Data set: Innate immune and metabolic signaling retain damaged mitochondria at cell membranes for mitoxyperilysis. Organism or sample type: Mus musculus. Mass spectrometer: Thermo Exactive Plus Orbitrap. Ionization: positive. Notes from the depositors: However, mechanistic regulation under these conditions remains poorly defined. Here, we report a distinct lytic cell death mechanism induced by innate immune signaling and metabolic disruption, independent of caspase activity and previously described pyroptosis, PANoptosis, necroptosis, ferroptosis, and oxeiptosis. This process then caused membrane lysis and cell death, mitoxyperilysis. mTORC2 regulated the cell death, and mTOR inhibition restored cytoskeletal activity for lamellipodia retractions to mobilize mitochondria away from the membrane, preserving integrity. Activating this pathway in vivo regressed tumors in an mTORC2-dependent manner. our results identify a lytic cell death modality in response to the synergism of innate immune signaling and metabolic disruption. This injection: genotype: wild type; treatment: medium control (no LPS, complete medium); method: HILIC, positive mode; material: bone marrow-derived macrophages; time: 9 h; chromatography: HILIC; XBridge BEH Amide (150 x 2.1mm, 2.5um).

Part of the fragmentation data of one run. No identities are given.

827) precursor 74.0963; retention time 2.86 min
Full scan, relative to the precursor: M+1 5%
74.0964 100

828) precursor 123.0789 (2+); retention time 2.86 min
82.0525 100
123.0790 5

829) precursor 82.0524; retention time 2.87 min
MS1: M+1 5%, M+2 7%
54.0341 25
55.0312 13
55.0374 73
67.0292 21
82.0526 100

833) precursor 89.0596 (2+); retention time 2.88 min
58.0290 3
63.4305 3
71.0686 13
72.0444 20
72.0809 17
77.0513 3
77.4795 3
80.1258 3
83.6489 3
84.1703 3
89.0597 100
93.0900 3
101.8096 3
102.3324 3

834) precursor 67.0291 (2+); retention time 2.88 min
67.0292 100
67.0543 2

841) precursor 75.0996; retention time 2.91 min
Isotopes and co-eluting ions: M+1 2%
75.0553 1
75.0998 100

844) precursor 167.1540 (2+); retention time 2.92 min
70.0652 4
72.0808 3
96.0807 6
98.0964 2
112.1120 2
122.0964 19
124.1121 14
125.0822 100
125.1073 12
139.1230 2
150.1277 9
167.1543 62

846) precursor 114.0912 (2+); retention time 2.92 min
55.0546 5
58.0654 17
70.0652 30
71.0685 9
72.0808 96
74.0474 2
79.0542 2
86.0600 29
86.0964 8
96.0807 6
97.0841 14
114.0913 100

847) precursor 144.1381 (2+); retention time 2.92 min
58.0654 25
72.0808 16
73.0648 2
74.0964 3
86.0964 2
100.1120 100
144.1383 33

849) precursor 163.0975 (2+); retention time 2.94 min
54.0342 100
55.0544 3
57.0702 13
81.0447 71
82.0525 4
83.0854 2
89.0597 12
122.0473 4
122.0712 58
123.0790 3
136.0869 5
140.0819 5
163.0977 31

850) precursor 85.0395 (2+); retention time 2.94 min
85.0396 100
85.0760 1

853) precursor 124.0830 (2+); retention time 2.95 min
73.8100 1
82.0525 1
83.0239 1
83.0559 2
83.0603 5
124.0869 100

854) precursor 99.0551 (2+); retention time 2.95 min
54.0341 3
55.0375 3
56.0498 8
57.0450 21
57.0576 4
58.0290 40
58.0528 7
58.0653 4
71.0604 3
72.0444 21
81.0698 4
82.0480 16
82.0650 3
99.0552 100

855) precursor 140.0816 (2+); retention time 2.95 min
57.0450 6
58.0290 100
70.0651 3
72.0808 3
81.0209 10
97.0759 3
98.0712 31
98.0793 5
98.0963 4
99.0552 43
99.0997 4
112.0949 5
122.0712 16
140.0818 32

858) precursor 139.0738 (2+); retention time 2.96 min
57.0211 5
70.0651 23
81.0698 9
84.0807 9
94.0651 5
96.0807 25
97.0760 100
98.0474 34
98.0963 81
110.0837 12
111.0916 82
122.0963 17
124.0994 13
139.0745 6

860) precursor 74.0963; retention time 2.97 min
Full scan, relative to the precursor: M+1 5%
74.0964 100

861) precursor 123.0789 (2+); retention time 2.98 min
82.0525 100
123.0790 6

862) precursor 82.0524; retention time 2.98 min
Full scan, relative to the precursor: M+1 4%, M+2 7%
54.0341 18
55.0375 74
55.0597 9
82.0525 100

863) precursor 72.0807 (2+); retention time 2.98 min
55.0420 1
55.0545 5
57.0576 2
72.0807 100

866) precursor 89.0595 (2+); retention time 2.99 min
53.6130 3
58.0290 4
62.5590 4
66.0357 4
67.7054 3
69.3850 3
71.0685 7
72.0444 19
72.0808 40
82.2406 4
89.0596 100
95.6401 4
102.6766 3
103.8559 3

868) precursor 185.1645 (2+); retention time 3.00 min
58.0654 8
70.0652 21
72.0808 100
74.0964 6
96.0807 6
98.0964 21
112.0994 11
114.0913 58
124.1120 6
126.1278 6
141.1385 76
142.1226 21
168.1382 19
185.1648 38

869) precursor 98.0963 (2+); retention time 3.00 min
54.0341 28
55.0545 4
56.0372 6
56.0498 17
57.0212 6
57.0450 36
69.0574 3
70.0651 26
71.0604 5
81.0447 100
81.0698 5
98.0963 97

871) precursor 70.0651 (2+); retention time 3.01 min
53.0389 1
55.0419 5
68.0496 7
70.0652 100

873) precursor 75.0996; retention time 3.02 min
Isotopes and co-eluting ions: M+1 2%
75.0553 1
75.0998 100

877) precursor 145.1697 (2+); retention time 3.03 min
57.0701 4
58.0654 55
62.9292 10
72.0807 6
89.0596 4
100.1120 100
101.1154 4
103.9553 2
121.9661 69
145.1698 18

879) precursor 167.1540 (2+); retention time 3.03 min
70.0651 4
72.0808 3
96.0807 6
98.0964 2
112.1119 3
122.0963 18
124.1120 12
125.0821 100
125.1072 11
139.1229 2
150.1277 8
167.1542 56

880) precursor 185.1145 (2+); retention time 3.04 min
58.0654 7
70.0652 19
72.0808 100
96.0807 5
97.0759 4
98.0964 24
112.0994 9
114.0913 55
124.1121 4
126.1277 5
141.1386 74
142.1227 19
168.1382 18
185.1149 24

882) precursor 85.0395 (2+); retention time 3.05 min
68.0495 1
85.0396 100

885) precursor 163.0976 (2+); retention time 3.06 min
54.0342 100
55.0545 5
57.0701 14
81.0447 79
82.0525 7
89.0596 12
91.0542 4
121.0284 9
122.0712 60
123.0790 5
136.0869 3
140.0819 4
163.0977 35

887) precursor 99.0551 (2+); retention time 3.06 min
56.0498 7
57.0450 21
58.0290 44
58.0528 6
58.0654 4
71.0491 4
71.0604 5
71.0685 4
72.0444 24
81.0700 4
82.0481 12
82.0651 5
91.6221 3
99.0552 100

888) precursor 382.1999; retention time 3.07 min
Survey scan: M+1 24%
74.0964 100

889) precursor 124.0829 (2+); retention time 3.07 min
82.0526 26
83.0239 25
83.0559 46
83.0603 100

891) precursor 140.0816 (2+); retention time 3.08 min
57.0450 6
58.0290 100
72.0808 2
81.0209 7
97.0760 3
98.0712 24
98.0793 4
98.0963 3
99.0552 41
99.0997 3
112.0950 3
122.0712 11
140.0818 29

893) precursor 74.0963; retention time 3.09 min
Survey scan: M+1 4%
74.0964 100

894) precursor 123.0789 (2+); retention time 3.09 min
82.0525 100
123.0790 6

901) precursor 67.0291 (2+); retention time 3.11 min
67.0292 100
67.0544 1

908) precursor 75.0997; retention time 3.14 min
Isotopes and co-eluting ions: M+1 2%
75.0553 1
75.0998 100

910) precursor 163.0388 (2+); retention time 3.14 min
54.0342 29
55.0546 2
57.0701 5
68.9971 1
81.0447 26
82.0525 2
89.0596 4
91.0542 3
95.0491 2
121.0284 9
122.0712 21
123.0790 1
140.0819 2
163.0389 100

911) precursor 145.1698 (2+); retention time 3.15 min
57.0701 4
58.0654 60
62.9292 9
72.0807 6
89.0596 4
100.1120 100
101.1153 4
103.9554 3
121.9661 69
145.1698 18

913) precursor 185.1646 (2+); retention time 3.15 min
58.0654 8
70.0652 17
72.0808 100
96.0807 6
97.0759 5
98.0964 22
112.0995 10
114.0913 61
126.1277 5
140.1070 4
141.1386 76
142.1226 20
168.1382 19
185.1648 40

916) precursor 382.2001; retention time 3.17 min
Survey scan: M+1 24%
74.0964 100

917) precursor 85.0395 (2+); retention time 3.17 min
85.0396 100
85.0760 2

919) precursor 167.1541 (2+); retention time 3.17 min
96.0807 3
122.0964 9
124.1121 6
125.0822 100
125.1073 5
150.1277 4
167.1542 28

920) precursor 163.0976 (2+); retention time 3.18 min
54.0342 100
55.0545 4
57.0702 15
68.9971 5
81.0447 65
82.0525 4
89.0597 16
91.0541 5
95.0490 7
121.0284 28
122.0712 58
136.0869 4
140.0817 4
163.0977 30

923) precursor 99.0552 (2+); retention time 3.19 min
56.0498 10
57.0450 22
57.0575 4
58.0290 44
58.0528 8
58.0654 6
70.0651 3
71.0603 6
71.0685 6
72.0444 28
81.0698 4
82.0480 17
82.0651 8
99.0552 100

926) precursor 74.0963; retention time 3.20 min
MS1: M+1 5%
74.0964 100

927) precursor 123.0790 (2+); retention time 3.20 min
82.0525 100
123.0792 8

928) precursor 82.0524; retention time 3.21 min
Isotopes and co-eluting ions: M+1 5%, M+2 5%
51.9002 10
54.0341 30
55.0375 100
64.0196 12
74.0659 13
82.0526 77

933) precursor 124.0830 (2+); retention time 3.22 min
73.8091 1
82.0525 1
83.0239 2
83.0560 1
83.0603 4
124.0870 100

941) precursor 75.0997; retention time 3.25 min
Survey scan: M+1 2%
75.0553 1
75.0998 100

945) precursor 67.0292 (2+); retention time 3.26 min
67.0292 100
67.0543 1

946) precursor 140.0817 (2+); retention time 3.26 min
57.0450 5
58.0290 100
70.0652 3
72.0808 4
81.0209 8
97.0761 3
98.0713 35
98.0794 5
98.0964 4
99.0553 40
99.0998 4
112.0950 4
122.0713 16
140.0819 34

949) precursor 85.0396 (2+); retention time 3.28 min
68.0497 1
85.0396 100

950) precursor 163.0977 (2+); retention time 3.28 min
54.0342 100
55.0546 6
57.0702 14
81.0447 79
82.0525 5
89.0597 8
121.0284 5
122.0713 61
123.0791 3
136.0869 4
140.0819 4
163.0979 35

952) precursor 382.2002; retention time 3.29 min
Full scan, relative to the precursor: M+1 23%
74.0964 100

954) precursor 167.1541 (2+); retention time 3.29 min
70.0652 2
96.0807 3
122.0964 9
124.1121 6
125.0822 100
125.1073 5
150.1277 4
167.1542 28

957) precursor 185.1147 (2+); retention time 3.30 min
58.0654 7
70.0652 21
72.0808 100
96.0807 6
97.0760 5
98.0964 25
112.0996 10
114.0914 63
124.1120 5
126.1276 6
141.1386 83
142.1227 21
168.1384 18
185.1149 34

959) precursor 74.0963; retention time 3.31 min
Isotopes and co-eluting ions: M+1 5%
74.0964 100

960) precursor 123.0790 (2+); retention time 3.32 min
82.0525 100
123.0790 5

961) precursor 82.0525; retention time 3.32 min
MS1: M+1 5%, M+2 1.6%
54.0342 19
55.0375 86
55.9602 10
63.9600 10
82.0526 100

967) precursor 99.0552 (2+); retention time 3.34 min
55.0375 3
56.0498 6
57.0451 22
57.0576 5
58.0290 40
58.0529 6
58.0655 5
71.0604 4
71.0686 3
72.0444 25
81.0699 5
82.0481 17
82.0652 5
99.0553 100

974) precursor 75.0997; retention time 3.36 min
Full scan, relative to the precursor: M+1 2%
75.0553 1
75.0998 100

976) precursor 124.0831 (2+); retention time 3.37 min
82.0526 1
83.0241 1
83.0559 2
83.0603 5
124.0869 100

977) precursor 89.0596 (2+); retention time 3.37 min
50.1936 4
50.9285 4
57.9019 4
70.2528 4
71.0685 6
72.0444 10
72.0807 24
86.7397 4
86.8655 5
89.0596 100
102.2902 5

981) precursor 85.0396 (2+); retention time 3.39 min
85.0396 100
85.0760 3

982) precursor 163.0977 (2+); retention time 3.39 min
54.0342 100
55.0545 5
57.0702 15
81.0447 75
82.0526 4
89.0596 15
101.0961 3
107.0703 3
121.0284 4
122.0713 57
123.0790 3
136.0869 4
140.0819 5
163.0978 36

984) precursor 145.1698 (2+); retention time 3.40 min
57.0702 3
58.0654 59
62.9292 9
72.0808 5
89.0596 3
100.1120 100
101.1154 4
103.9554 3
121.9661 68
145.1699 19

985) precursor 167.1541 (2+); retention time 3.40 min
70.0652 2
96.0807 3
122.0964 10
124.1121 7
125.0821 100
125.1073 6
150.1277 5
167.1542 32

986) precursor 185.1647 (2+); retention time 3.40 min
58.0654 7
70.0652 22
72.0808 100
74.0964 5
96.0808 6
97.0760 5
98.0964 21
112.0995 12
114.0913 54
126.1277 5
141.1386 79
142.1227 20
168.1382 18
185.1649 42

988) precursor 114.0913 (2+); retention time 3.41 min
55.0546 5
58.0654 17
69.0700 2
70.0652 29
71.0685 9
72.0808 87
74.0474 4
86.0600 25
86.0964 8
96.0807 7
97.0841 13
114.0913 100

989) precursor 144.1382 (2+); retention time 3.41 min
58.0654 26
72.0808 17
73.0648 2
100.1120 100
144.1383 31

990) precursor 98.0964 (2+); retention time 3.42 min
54.0342 26
55.0545 3
56.0372 5
56.0498 12
57.0212 5
57.0450 35
69.0574 3
70.0652 20
71.0604 5
81.0447 100
81.0698 3
98.0964 70

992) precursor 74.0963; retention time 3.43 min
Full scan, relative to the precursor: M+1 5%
74.0964 100

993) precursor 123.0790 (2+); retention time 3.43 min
82.0525 100
123.0791 6

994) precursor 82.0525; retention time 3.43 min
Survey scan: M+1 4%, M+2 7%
54.0341 22
55.0374 65
60.0701 9
82.0526 100

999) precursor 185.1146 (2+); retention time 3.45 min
58.0654 8
70.0652 17
72.0808 100
74.0965 5
96.0807 7
97.0761 6
98.0964 25
112.0995 12
114.0914 60
126.1278 6
141.1386 91
142.1227 19
168.1383 19
185.1149 38

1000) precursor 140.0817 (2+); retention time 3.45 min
57.0450 6
58.0290 100
70.0652 2
72.0808 3
81.0209 6
97.0760 2
98.0712 32
98.0964 3
99.0552 41
99.0997 3
112.0950 3
122.0712 17
140.0818 32

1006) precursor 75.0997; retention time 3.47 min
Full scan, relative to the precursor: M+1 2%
75.0553 1
75.0998 100

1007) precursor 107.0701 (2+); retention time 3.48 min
66.0340 100
79.0542 4
89.0597 13

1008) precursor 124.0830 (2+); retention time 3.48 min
82.0525 1
83.0240 1
83.0560 2
83.0603 4
124.0870 100

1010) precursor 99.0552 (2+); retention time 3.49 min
55.0374 3
56.0498 10
57.0450 21
57.0575 3
58.0290 39
58.0528 6
58.0654 5
71.0604 4
71.0685 4
72.0444 22
81.0699 6
82.0480 10
82.0651 7
99.0552 100

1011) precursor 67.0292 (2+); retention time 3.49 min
67.0292 100
67.0543 1

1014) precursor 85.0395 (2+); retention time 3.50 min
68.0495 1
85.0396 100

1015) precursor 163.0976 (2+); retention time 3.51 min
54.0342 100
55.0545 6
57.0702 17
81.0447 67
82.0525 4
89.0597 16
91.6229 7
122.0713 65
123.0790 5
136.0868 7
140.0818 6
163.0978 65

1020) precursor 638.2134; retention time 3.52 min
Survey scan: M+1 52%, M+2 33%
60.0223 44
73.0469 59
88.1026 47
91.0574 100
114.0543 45
239.0935 51
282.0485 51
285.0094 91
308.3857 53
358.1176 54
520.5811 58
533.8243 49
540.6929 51

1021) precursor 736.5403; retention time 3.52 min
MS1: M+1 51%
74.0963 100

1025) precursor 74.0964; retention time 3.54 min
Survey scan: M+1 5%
74.0964 100

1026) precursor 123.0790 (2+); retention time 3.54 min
82.0525 100
123.0791 5

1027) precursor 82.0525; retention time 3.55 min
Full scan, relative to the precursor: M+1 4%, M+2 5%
54.0341 36
55.0375 81
71.0059 9
82.0525 100

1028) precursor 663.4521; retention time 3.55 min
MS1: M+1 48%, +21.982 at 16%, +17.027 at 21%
57.0702 11
327.0770 6
383.1399 28
439.2026 77
495.2654 100
551.3286 6

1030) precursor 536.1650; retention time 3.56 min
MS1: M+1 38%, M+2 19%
73.0468 18
91.0573 28
149.0448 18
167.0554 48
223.0634 5
225.0427 8
239.0946 11
281.0502 10
283.0298 4
299.0610 100
326.9645 2
344.9756 29
359.0277 10
415.0360 5
